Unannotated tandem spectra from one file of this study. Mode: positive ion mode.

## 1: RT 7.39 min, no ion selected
m/z          height
184.100      100

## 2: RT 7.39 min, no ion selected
m/z          height
184.100      100

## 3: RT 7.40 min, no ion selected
m/z          height
184.100      100

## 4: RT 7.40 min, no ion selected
m/z          height
184.100      100

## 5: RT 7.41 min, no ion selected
m/z          height
184.100      100

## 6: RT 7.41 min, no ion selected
m/z          height
184.100      100

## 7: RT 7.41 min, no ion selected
m/z          height
184.100      100

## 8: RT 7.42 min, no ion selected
m/z          height
184.100      100

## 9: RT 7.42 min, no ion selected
m/z          height
184.100      100

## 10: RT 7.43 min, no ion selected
m/z          height
184.100      100

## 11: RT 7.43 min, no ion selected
m/z          height
184.100      100

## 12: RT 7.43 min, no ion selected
m/z          height
184.100      100

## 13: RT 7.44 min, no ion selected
m/z          height
184.100      100

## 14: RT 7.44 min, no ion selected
m/z          height
184.100      100

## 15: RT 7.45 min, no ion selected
m/z          height
184.100      100

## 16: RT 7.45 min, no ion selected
m/z          height
184.100      100

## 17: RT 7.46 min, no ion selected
m/z          height
184.100      100

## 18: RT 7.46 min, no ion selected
m/z          height
184.100      100

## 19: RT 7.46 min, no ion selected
m/z          height
184.100      100

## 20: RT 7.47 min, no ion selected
m/z          height
184.100      100

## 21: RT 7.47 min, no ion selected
m/z          height
184.100      100

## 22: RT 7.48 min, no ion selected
m/z          height
184.100      100

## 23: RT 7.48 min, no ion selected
m/z          height
184.100      100

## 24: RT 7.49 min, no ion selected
m/z          height
184.100      100

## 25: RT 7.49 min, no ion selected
m/z          height
184.100      100

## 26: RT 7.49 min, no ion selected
m/z          height
184.100      100

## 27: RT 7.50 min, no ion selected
m/z          height
184.100      100

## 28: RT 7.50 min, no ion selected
m/z          height
184.100      100

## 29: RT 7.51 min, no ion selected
m/z          height
184.100      100

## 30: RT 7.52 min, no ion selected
m/z          height
184.100      100

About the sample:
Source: Mus musculus
Instrument: Agilent 6460 QQQ
Preparation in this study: Liver extracted with 80% methanol; condensates separated by centrifugation; fractions methanol-extracted, reconstituted in 70% acetonitrile, spiked with SPLASH LIPIDOMIX; C18 reversed-phase LC, Agilent 6460 QQQ targeted.
Run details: fraction: condensate; material: liver metabolite extract with MED1 condensates; extract: no heat step; method: standard dilution 1 in 20; metabolite timing: added before incubation; treatment: MED1 low-complexity domain with 150 nM RNA
Title: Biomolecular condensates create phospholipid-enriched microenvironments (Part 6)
